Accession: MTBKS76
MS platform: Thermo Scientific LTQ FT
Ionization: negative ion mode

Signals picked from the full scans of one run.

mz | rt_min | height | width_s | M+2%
647.267 | 76.54 | 1.3e4 | 21 | -
668.254 | 76.54 | 1.1e4 | 14 | -
538.857 | 76.54 | 9.0e3 | 11 | -
728.275 | 76.54 | 8.3e3 | 13 | 84
710.264 | 76.54 | 7.4e3 | 18 | -
649.265 | 76.54 | 5.5e3 | 16 | -
235.926 | 76.54 | 5.2e3 | 10 | -
326.890 | 76.54 | 5.0e3 | 18 | -
282.900 | 76.54 | 4.8e3 | 11 | -
833.363 | 76.54 | 3.2e3 | 10 | -
284.897 | 76.54 | 3.2e3 | 13 | -
498.862 | 76.54 | 2.2e3 | 15 | -
1041.646 | 76.57 | 5.1e3 | 16 | -
328.888 | 76.57 | 3.8e3 | 15 | -
504.850 | 76.57 | 3.3e3 | 13 | -
409.225 | 76.61 | 3.5e3 | 13 | -
575.145 | 76.72 | 3.8e3 | 14 | -
749.109 | 76.72 | 2.5e3 | 14 | -
531.155 | 76.72 | 2.1e3 | 14 | -
891.245 | 76.99 | 1.3e4 | 11 | 53
268.982 | 76.99 | 9.5e3 | 15 | -
302.151 | 76.99 | 5.8e3 | 8 | -
492.947 | 76.99 | 5.6e3 | 8 | -
1135.668 | 76.99 | 5.4e3 | 8 | -
418.755 | 76.99 | 5.3e3 | 15 | -
264.848 | 76.99 | 5.0e3 | 12 | -
270.980 | 76.99 | 4.9e3 | 15 | -
404.906 | 76.99 | 4.2e3 | 8 | -
304.113 | 76.99 | 4.2e3 | 10 | -
402.910 | 76.99 | 4.0e3 | 8 | -
466.907 | 76.99 | 4.0e3 | 10 | -
284.897 | 76.99 | 3.2e3 | 27 | -
270.125 | 76.99 | 3.1e3 | 10 | -
517.932 | 76.99 | 2.9e3 | 17 | -
280.884 | 76.99 | 2.8e3 | 10 | -
552.872 | 76.99 | 2.6e3 | 12 | -
618.985 | 76.99 | 1.9e3 | 10 | -
1319.658 | 77.02 | 1.8e4 | 7 | 93
262.850 | 77.02 | 1.2e4 | 12 | -
1081.675 | 77.02 | 1.0e4 | 12 | -
448.841 | 77.02 | 9.9e3 | 13 | -
232.044 | 77.02 | 7.2e3 | 15 | -
852.957 | 77.02 | 7.0e3 | 8 | -
348.103 | 77.02 | 6.9e3 | 10 | -
322.853 | 77.02 | 6.6e3 | 12 | -
857.520 | 77.02 | 5.8e3 | 16 | -
1054.295 | 77.02 | 5.8e3 | 5 | -
601.755 | 77.02 | 3.6e3 | 10 | -
164.951 | 77.02 | 3.4e3 | 13 | -
390.835 | 77.05 | 6.3e3 | 13 | -
354.035 | 77.05 | 5.5e3 | 15 | -
416.757 | 77.05 | 4.5e3 | 12 | -
353.027 | 77.05 | 3.1e3 | 12 | -
420.753 | 77.05 | 2.3e3 | 10 | -
339.048 | 77.05 | 2.3e3 | 17 | -
613.392 | 77.05 | 1.9e3 | 17 | -
609.149 | 77.08 | 1.7e4 | 9 | -
508.844 | 77.08 | 7.4e3 | 15 | -
326.890 | 77.08 | 6.3e3 | 17 | -
328.888 | 77.08 | 5.3e3 | 17 | -
513.936 | 77.08 | 5.2e3 | 10 | -
790.738 | 77.08 | 3.1e3 | 12 | -
447.136 | 77.08 | 2.7e3 | 13 | -
458.862 | 77.08 | 2.0e3 | 17 | -
329.943 | 77.08 | 1.8e3 | 17 | -
786.742 | 77.11 | 1.3e4 | 12 | 74
784.745 | 77.11 | 1.3e4 | 12 | -
515.934 | 77.11 | 6.4e3 | 15 | -
546.852 | 77.11 | 2.7e3 | 14 | -
552.844 | 77.11 | 2.5e3 | 17 | -
330.885 | 77.11 | 2.0e3 | 25 | -
1178.437 | 77.35 | 1.9e4 | 10 | -
222.956 | 77.35 | 1.8e4 | 14 | -
829.324 | 77.35 | 1.4e4 | 7 | -
962.503 | 77.35 | 1.2e4 | 17 | -
384.843 | 77.35 | 1.1e4 | 8 | -
304.113 | 77.35 | 1.0e4 | 12 | -
704.863 | 77.35 | 1.0e4 | 7 | -
865.301 | 77.35 | 7.3e3 | 9 | -
1319.659 | 77.35 | 7.2e3 | 7 | 76
448.841 | 77.35 | 6.0e3 | 8 | -
282.900 | 77.35 | 5.1e3 | 14 | -
649.367 | 77.35 | 4.3e3 | 10 | -
867.296 | 77.35 | 3.1e3 | 12 | -
286.950 | 77.37 | 1.5e4 | 14 | -
875.331 | 77.37 | 1.4e4 | 14 | -
288.947 | 77.37 | 6.1e3 | 14 | -
932.513 | 77.40 | 1.7e4 | 13 | 75
461.296 | 77.40 | 3.7e3 | 32 | -
911.367 | 77.40 | 3.4e3 | 6 | -
607.337 | 77.40 | 2.8e3 | 8 | -
913.364 | 77.40 | 2.1e3 | 8 | -
737.402 | 77.44 | 1.6e4 | 11 | 8
713.500 | 77.44 | 6.0e3 | 158 | -
642.579 | 77.44 | 5.0e3 | 39 | -
691.395 | 77.44 | 3.6e3 | 8 | -
517.359 | 77.44 | 3.1e3 | 32 | -
1000.501 | 77.44 | 2.7e3 | 9 | -
739.516 | 77.47 | 1.3e4 | 123 | -
459.371 | 77.47 | 3.2e3 | 49 | -
